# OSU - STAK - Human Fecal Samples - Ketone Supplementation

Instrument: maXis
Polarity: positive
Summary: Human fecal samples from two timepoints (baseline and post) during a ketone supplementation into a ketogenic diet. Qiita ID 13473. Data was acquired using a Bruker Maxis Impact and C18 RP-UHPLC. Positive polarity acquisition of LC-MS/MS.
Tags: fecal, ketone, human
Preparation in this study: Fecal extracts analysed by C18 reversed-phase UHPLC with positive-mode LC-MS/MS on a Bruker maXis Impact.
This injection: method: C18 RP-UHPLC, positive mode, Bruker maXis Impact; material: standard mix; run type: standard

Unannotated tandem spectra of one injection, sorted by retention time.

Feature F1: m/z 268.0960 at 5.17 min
| ProductMz | Abund |
| :-: | :-: |
| 268.0950 | 100 |
| 184.1116 | 64 |
| 212.1059 | 52 |
| 185.1158 | 8 |
| 213.1077 | 5 |
| 196.1110 | 2 |
| 155.0701 | 2 |
| 121.1002 | 2 |
| 240.0974 | 2 |
| 156.0826 | 2 |
| 168.0830 | 2 |
| 167.0711 | 1 |

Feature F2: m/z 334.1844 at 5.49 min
| ProductMz | Abund |
| :-: | :-: |
| 149.0593 | 100 |
| 105.0344 | 27 |
| 150.0611 | 11 |
| 169.0904 | 5 |
| 170.0914 | 3 |
| 133.1033 | 3 |
| 181.0847 | 3 |

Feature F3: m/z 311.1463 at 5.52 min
| ProductMz | Abund |
| :-: | :-: |
| 268.0949 | 100 |
| 212.1086 | 13 |
| 184.1087 | 10 |
| 286.1077 | 7 |
| 123.0800 | 6 |
| 123.0422 | 5 |
| 137.0928 | 5 |
| 107.0853 | 4 |
| 109.1040 | 3 |
| 149.0606 | 3 |

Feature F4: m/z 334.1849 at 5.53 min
| ProductMz | Abund |
| :-: | :-: |
| 149.0597 | 100 |
| 105.0344 | 31 |
| 150.0633 | 24 |
| 308.0870 | 10 |
| 111.0814 | 7 |
| 121.1000 | 5 |
| 123.0811 | 5 |
| 161.0968 | 4 |

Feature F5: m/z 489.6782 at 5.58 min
| ProductMz | Abund |
| :-: | :-: |
| 342.1167 | 100 |
| 328.1008 | 52 |
| 333.1124 | 37 |
| 268.0954 | 34 |
| 314.0850 | 26 |
| 319.0957 | 13 |
| 343.1199 | 11 |
| 388.1044 | 9 |
| 269.0981 | 7 |
| 489.6773 | 6 |
| 329.1032 | 5 |
| 305.0807 | 5 |
| 334.1111 | 5 |
| 276.0899 | 4 |

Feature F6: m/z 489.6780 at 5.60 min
| ProductMz | Abund |
| :-: | :-: |
| 342.1171 | 100 |
| 328.1012 | 58 |
| 268.0957 | 46 |
| 333.1126 | 40 |
| 314.0860 | 32 |
| 319.0965 | 15 |
| 343.1199 | 12 |
| 388.1063 | 11 |
| 269.0982 | 9 |
| 276.0892 | 7 |
| 329.1031 | 6 |
| 489.6773 | 5 |
| 305.0820 | 5 |
| 294.0985 | 4 |

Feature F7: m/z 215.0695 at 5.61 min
| ProductMz | Abund |
| :-: | :-: |
| 184.1122 | 100 |
| 212.1067 | 75 |
| 213.1074 | 28 |
| 123.0786 | 21 |
| 103.0110 | 20 |
| 185.1128 | 19 |
| 162.0916 | 13 |
| 160.0753 | 12 |

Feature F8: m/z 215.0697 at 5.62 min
| ProductMz | Abund |
| :-: | :-: |
| 184.1135 | 100 |
| 212.1050 | 93 |
| 123.0794 | 27 |
| 213.1125 | 22 |
| 128.0595 | 22 |
| 93.0706 | 19 |
| 129.0708 | 19 |
| 111.0781 | 17 |

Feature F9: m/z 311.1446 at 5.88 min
| ProductMz | Abund |
| :-: | :-: |
| 268.0959 | 100 |
| 212.1069 | 12 |
| 286.1063 | 10 |
| 123.0803 | 5 |
| 149.0597 | 5 |
| 97.0663 | 4 |
| 269.0948 | 4 |
| 184.1107 | 4 |
| 95.0865 | 3 |
| 181.0829 | 3 |
| 240.1005 | 3 |
| 137.0956 | 3 |
| 123.0412 | 2 |

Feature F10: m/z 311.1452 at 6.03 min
| ProductMz | Abund |
| :-: | :-: |
| 268.0967 | 100 |
| 121.1022 | 13 |
| 105.0332 | 11 |
| 181.0844 | 11 |
| 149.0556 | 9 |
| 123.0801 | 7 |
| 137.0948 | 6 |
| 123.0375 | 6 |
| 135.1154 | 5 |

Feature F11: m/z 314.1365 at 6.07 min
| ProductMz | Abund |
| :-: | :-: |
| 268.0950 | 100 |
| 225.0418 | 58 |
| 149.0589 | 52 |
| 105.0346 | 26 |
| 269.0996 | 25 |
| 226.0461 | 17 |
| 223.0627 | 12 |
| 299.0626 | 10 |
| 286.1044 | 8 |
| 207.0329 | 8 |
| 208.0310 | 7 |
| 227.0209 | 7 |
| 109.1003 | 6 |
| 227.0419 | 6 |

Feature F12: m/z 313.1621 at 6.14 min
| ProductMz | Abund |
| :-: | :-: |
| 268.0955 | 100 |
| 149.0600 | 67 |
| 225.0407 | 47 |
| 105.0351 | 33 |
| 269.0995 | 25 |
| 207.0297 | 12 |
| 223.0645 | 11 |
| 123.0814 | 9 |
| 226.0434 | 8 |
| 266.9979 | 7 |
| 95.0881 | 7 |
| 286.1031 | 6 |
| 111.0834 | 6 |
| 283.0262 | 5 |

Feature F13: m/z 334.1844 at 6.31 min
| ProductMz | Abund |
| :-: | :-: |
| 149.0587 | 100 |
| 105.0346 | 29 |
| 101.0624 | 11 |
| 123.0794 | 10 |
| 150.0649 | 7 |
| 223.0607 | 7 |
| 81.0716 | 6 |
| 279.1242 | 6 |
| 97.0667 | 5 |
| 125.0580 | 5 |

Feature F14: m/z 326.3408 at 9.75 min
| ProductMz | Abund |
| :-: | :-: |
| 326.3408 | 100 |
| 183.0604 | 24 |
| 195.0981 | 21 |
| 233.8979 | 21 |
| 284.2951 | 20 |
| 324.3262 | 19 |
| 121.1021 | 17 |
| 256.2617 | 17 |
| 123.0419 | 16 |
| 255.1210 | 16 |
| 139.0725 | 14 |
| 137.0600 | 13 |
| 121.0628 | 13 |
| 123.0800 | 12 |

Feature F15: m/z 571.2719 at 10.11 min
| ProductMz | Abund |
| :-: | :-: |
| 123.0416 | 100 |
| 195.0898 | 72 |
| 137.0570 | 61 |
| 181.0835 | 55 |
| 183.0626 | 45 |
| 209.0771 | 41 |
| 237.1078 | 41 |
| 197.0775 | 39 |
| 329.1567 | 37 |
| 255.1184 | 35 |
| 253.1024 | 32 |
| 193.0834 | 29 |
| 221.1129 | 29 |
| 325.1616 | 29 |

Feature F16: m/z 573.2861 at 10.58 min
| ProductMz | Abund |
| :-: | :-: |
| 571.5056 | 100 |
| 123.0420 | 60 |
| 329.1561 | 47 |
| 195.0885 | 47 |
| 181.0835 | 42 |
| 197.0783 | 39 |
| 137.0589 | 27 |
| 255.1192 | 24 |
| 311.1462 | 22 |
| 295.1479 | 21 |
| 179.0676 | 20 |
| 123.0812 | 19 |
| 267.1192 | 18 |
| 313.1619 | 18 |

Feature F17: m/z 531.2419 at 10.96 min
| ProductMz | Abund |
| :-: | :-: |
| 123.0416 | 100 |
| 255.1195 | 66 |
| 137.0573 | 55 |
| 197.0790 | 41 |
| 209.0777 | 40 |
| 181.0841 | 38 |
| 195.0948 | 34 |
| 74.0994 | 34 |
| 529.4550 | 31 |
| 267.1183 | 24 |
| 237.1091 | 22 |
| 121.0637 | 20 |
| 271.1189 | 19 |
| 529.2551 | 17 |

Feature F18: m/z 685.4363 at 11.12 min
| ProductMz | Abund |
| :-: | :-: |
| 685.4360 | 100 |
| 137.0571 | 5 |
| 123.0423 | 4 |
| 255.1189 | 4 |
| 369.1902 | 4 |
| 253.1037 | 3 |
| 197.0760 | 3 |
| 195.0986 | 3 |
| 683.5942 | 3 |
| 237.1077 | 3 |
| 329.1576 | 3 |
| 181.0834 | 3 |
| 267.1191 | 2 |
| 251.1250 | 2 |

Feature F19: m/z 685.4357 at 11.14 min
| ProductMz | Abund |
| :-: | :-: |
| 685.4362 | 100 |
| 123.0420 | 3 |
| 255.1203 | 3 |
| 137.0571 | 3 |
| 181.0835 | 2 |
| 683.5972 | 2 |
| 253.1032 | 2 |
| 329.1576 | 2 |
| 195.0981 | 2 |
| 209.0792 | 1 |
| 197.0773 | 1 |
| 341.1571 | 1 |
| 237.1104 | 1 |
| 223.0937 | 1 |

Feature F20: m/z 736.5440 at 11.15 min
| ProductMz | Abund |
| :-: | :-: |
| 74.0991 | 100 |
| 123.0414 | 13 |
| 181.0839 | 11 |
| 137.0576 | 9 |
| 255.1184 | 8 |
| 197.0772 | 8 |
| 237.1069 | 6 |
| 195.0946 | 6 |
| 267.1208 | 6 |
| 329.1575 | 6 |
| 75.1031 | 5 |
| 209.0764 | 5 |
| 223.0938 | 5 |
| 387.1922 | 5 |

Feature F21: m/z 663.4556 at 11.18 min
| ProductMz | Abund |
| :-: | :-: |
| 495.2654 | 100 |
| 551.3283 | 58 |
| 607.3911 | 39 |
| 123.0421 | 27 |
| 439.2023 | 25 |
| 496.2657 | 24 |
| 552.3311 | 20 |
| 663.4514 | 20 |
| 608.3984 | 16 |
| 195.0925 | 16 |
| 137.0572 | 16 |
| 329.1544 | 15 |
| 255.1187 | 15 |
| 181.0818 | 15 |

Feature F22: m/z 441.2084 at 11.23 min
| ProductMz | Abund |
| :-: | :-: |
| 123.0414 | 100 |
| 181.0826 | 48 |
| 237.1077 | 47 |
| 251.1279 | 44 |
| 193.0822 | 44 |
| 311.1453 | 41 |
| 197.0766 | 35 |
| 255.1199 | 35 |
| 209.0776 | 33 |
| 179.0676 | 32 |
| 137.0584 | 32 |
| 183.0619 | 31 |
| 165.0512 | 29 |
| 121.0628 | 28 |

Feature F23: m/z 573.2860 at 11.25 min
| ProductMz | Abund |
| :-: | :-: |
| 123.0421 | 100 |
| 181.0824 | 61 |
| 255.1181 | 58 |
| 195.0956 | 55 |
| 237.1077 | 46 |
| 137.0588 | 46 |
| 197.0762 | 40 |
| 329.1560 | 30 |
| 209.0778 | 28 |
| 183.0621 | 28 |
| 311.1443 | 27 |
| 253.1396 | 27 |
| 571.4960 | 25 |
| 295.1501 | 24 |

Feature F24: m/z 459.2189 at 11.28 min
| ProductMz | Abund |
| :-: | :-: |
| 123.0417 | 100 |
| 255.1177 | 71 |
| 137.0562 | 63 |
| 183.0620 | 55 |
| 269.1353 | 46 |
| 197.0774 | 43 |
| 329.1569 | 36 |
| 181.0833 | 33 |
| 74.0988 | 29 |
| 165.0518 | 26 |
| 195.1009 | 21 |
| 121.0627 | 21 |
| 251.1250 | 19 |
| 211.0917 | 17 |

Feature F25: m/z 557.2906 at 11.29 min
| ProductMz | Abund |
| :-: | :-: |
| 123.0416 | 100 |
| 181.0838 | 64 |
| 197.0779 | 56 |
| 195.0968 | 54 |
| 255.1198 | 44 |
| 137.0583 | 37 |
| 237.1073 | 36 |
| 295.1495 | 35 |
| 313.1613 | 33 |
| 239.0894 | 29 |
| 311.1450 | 28 |
| 223.0929 | 28 |
| 329.1555 | 26 |
| 209.0773 | 24 |

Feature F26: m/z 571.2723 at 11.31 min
| ProductMz | Abund |
| :-: | :-: |
| 123.0417 | 100 |
| 181.0835 | 71 |
| 197.0778 | 63 |
| 195.0971 | 57 |
| 209.0769 | 54 |
| 137.0564 | 51 |
| 313.1605 | 42 |
| 193.0828 | 40 |
| 179.0683 | 39 |
| 329.1579 | 37 |
| 295.1499 | 36 |
| 211.0942 | 35 |
| 237.1086 | 33 |
| 251.1241 | 31 |

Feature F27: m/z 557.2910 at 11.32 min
| ProductMz | Abund |
| :-: | :-: |
| 123.0413 | 100 |
| 181.0832 | 73 |
| 195.0977 | 67 |
| 237.1081 | 51 |
| 137.0568 | 48 |
| 255.1197 | 39 |
| 209.0775 | 38 |
| 197.0794 | 37 |
| 251.1254 | 36 |
| 223.0933 | 35 |
| 221.1149 | 32 |
| 311.1489 | 29 |
| 253.1038 | 28 |
| 253.1376 | 26 |

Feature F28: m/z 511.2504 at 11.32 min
| ProductMz | Abund |
| :-: | :-: |
| 123.0423 | 100 |
| 209.0780 | 56 |
| 181.0839 | 45 |
| 195.0961 | 44 |
| 267.1174 | 40 |
| 251.1238 | 37 |
| 237.1085 | 36 |
| 74.0995 | 30 |
| 193.0811 | 28 |
| 165.0522 | 25 |
| 223.0942 | 24 |
| 235.1302 | 23 |
| 211.0931 | 23 |
| 325.1617 | 21 |

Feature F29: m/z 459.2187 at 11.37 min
| ProductMz | Abund |
| :-: | :-: |
| 123.0412 | 100 |
| 137.0567 | 57 |
| 255.1161 | 53 |
| 183.0626 | 42 |
| 197.0775 | 35 |
| 329.1548 | 33 |
| 181.0829 | 33 |
| 269.1355 | 30 |
| 74.0992 | 24 |
| 223.0956 | 23 |
| 138.0650 | 22 |
| 121.0623 | 22 |
| 193.0823 | 22 |
| 165.0526 | 22 |

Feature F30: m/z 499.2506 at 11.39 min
| ProductMz | Abund |
| :-: | :-: |
| 123.0413 | 100 |
| 181.0838 | 54 |
| 237.1092 | 36 |
| 195.0961 | 34 |
| 223.0939 | 33 |
| 137.0569 | 25 |
| 309.1692 | 25 |
| 209.0783 | 24 |
| 499.2487 | 23 |
| 295.1512 | 23 |
| 255.1178 | 23 |
| 193.0835 | 22 |
| 179.1036 | 20 |
| 251.1229 | 20 |

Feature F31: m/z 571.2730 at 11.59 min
| ProductMz | Abund |
| :-: | :-: |
| 123.0417 | 100 |
| 181.0820 | 76 |
| 237.1079 | 71 |
| 137.0571 | 67 |
| 195.0963 | 59 |
| 329.1566 | 52 |
| 255.1184 | 49 |
| 209.0751 | 46 |
| 223.0928 | 45 |
| 197.0776 | 41 |
| 267.1195 | 36 |
| 311.1477 | 35 |
| 193.0835 | 35 |
| 211.0943 | 32 |

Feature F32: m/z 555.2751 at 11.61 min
| ProductMz | Abund |
| :-: | :-: |
| 123.0415 | 100 |
| 181.0826 | 68 |
| 237.1081 | 52 |
| 197.0766 | 38 |
| 195.0967 | 35 |
| 223.0953 | 30 |
| 295.1538 | 28 |
| 137.0572 | 27 |
| 193.0823 | 26 |
| 209.0780 | 26 |
| 221.1142 | 25 |
| 313.1595 | 25 |
| 255.1184 | 23 |
| 553.2943 | 22 |

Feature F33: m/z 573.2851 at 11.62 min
| ProductMz | Abund |
| :-: | :-: |
| 123.0424 | 100 |
| 181.0829 | 59 |
| 195.0982 | 56 |
| 329.1557 | 52 |
| 137.0565 | 51 |
| 255.1181 | 47 |
| 237.1083 | 40 |
| 197.0775 | 38 |
| 183.0620 | 29 |
| 267.1176 | 27 |
| 193.0830 | 27 |
| 571.3113 | 27 |
| 313.1610 | 27 |
| 251.1257 | 24 |

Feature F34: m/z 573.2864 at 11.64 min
| ProductMz | Abund |
| :-: | :-: |
| 123.0416 | 100 |
| 181.0820 | 74 |
| 137.0567 | 56 |
| 195.0968 | 47 |
| 255.1193 | 45 |
| 197.0779 | 34 |
| 267.1186 | 33 |
| 237.1092 | 33 |
| 329.1557 | 30 |
| 209.0786 | 29 |
| 183.0628 | 25 |
| 253.1398 | 24 |
| 295.1491 | 23 |
| 211.0917 | 22 |

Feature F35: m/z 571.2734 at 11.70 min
| ProductMz | Abund |
| :-: | :-: |
| 123.0420 | 100 |
| 137.0568 | 52 |
| 195.0974 | 49 |
| 181.0821 | 41 |
| 237.1080 | 38 |
| 313.1611 | 35 |
| 255.1182 | 31 |
| 197.0773 | 27 |
| 267.1177 | 27 |
| 329.1559 | 25 |
| 121.0626 | 25 |
| 209.0768 | 24 |
| 325.1589 | 23 |
| 177.0872 | 23 |

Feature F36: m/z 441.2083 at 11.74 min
| ProductMz | Abund |
| :-: | :-: |
| 123.0423 | 100 |
| 255.1183 | 61 |
| 237.1101 | 59 |
| 181.0833 | 56 |
| 195.0990 | 36 |
| 179.1037 | 34 |
| 74.0990 | 34 |
| 179.0661 | 32 |
| 223.0901 | 31 |
| 251.1231 | 29 |
| 209.0767 | 28 |
| 165.0508 | 27 |
| 295.1518 | 25 |
| 197.0766 | 25 |

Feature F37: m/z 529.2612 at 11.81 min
| ProductMz | Abund |
| :-: | :-: |
| 123.0420 | 100 |
| 137.0566 | 71 |
| 181.0830 | 55 |
| 255.1187 | 48 |
| 197.0770 | 40 |
| 267.1205 | 34 |
| 223.0927 | 32 |
| 209.0773 | 31 |
| 195.0978 | 31 |
| 325.1606 | 31 |
| 237.1083 | 27 |
| 211.0929 | 26 |
| 165.0527 | 24 |
| 193.0827 | 23 |

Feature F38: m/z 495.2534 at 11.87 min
| ProductMz | Abund |
| :-: | :-: |
| 123.0425 | 100 |
| 237.1087 | 53 |
| 181.0824 | 38 |
| 137.0562 | 32 |
| 223.0933 | 30 |
| 193.0822 | 29 |
| 251.1265 | 28 |
| 195.0973 | 24 |
| 121.0616 | 23 |
| 163.0716 | 22 |
| 74.0994 | 21 |
| 179.0657 | 21 |
| 235.1312 | 20 |
| 253.1022 | 20 |

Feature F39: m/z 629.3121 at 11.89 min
| ProductMz | Abund |
| :-: | :-: |
| 123.0411 | 100 |
| 209.0770 | 57 |
| 329.1568 | 55 |
| 195.0970 | 51 |
| 197.0775 | 51 |
| 181.0836 | 47 |
| 255.1178 | 46 |
| 223.0942 | 46 |
| 137.0578 | 44 |
| 313.1613 | 36 |
| 295.1492 | 33 |
| 237.1081 | 30 |
| 193.0827 | 30 |
| 325.1598 | 29 |

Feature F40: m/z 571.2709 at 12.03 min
| ProductMz | Abund |
| :-: | :-: |
| 123.0418 | 100 |
| 181.0820 | 64 |
| 195.0975 | 40 |
| 197.0778 | 36 |
| 137.0571 | 35 |
| 209.0756 | 30 |
| 237.1111 | 29 |
| 121.0619 | 25 |
| 255.1184 | 24 |
| 193.0829 | 23 |
| 311.1460 | 22 |
| 211.0932 | 20 |
| 239.1214 | 19 |
| 223.0927 | 18 |
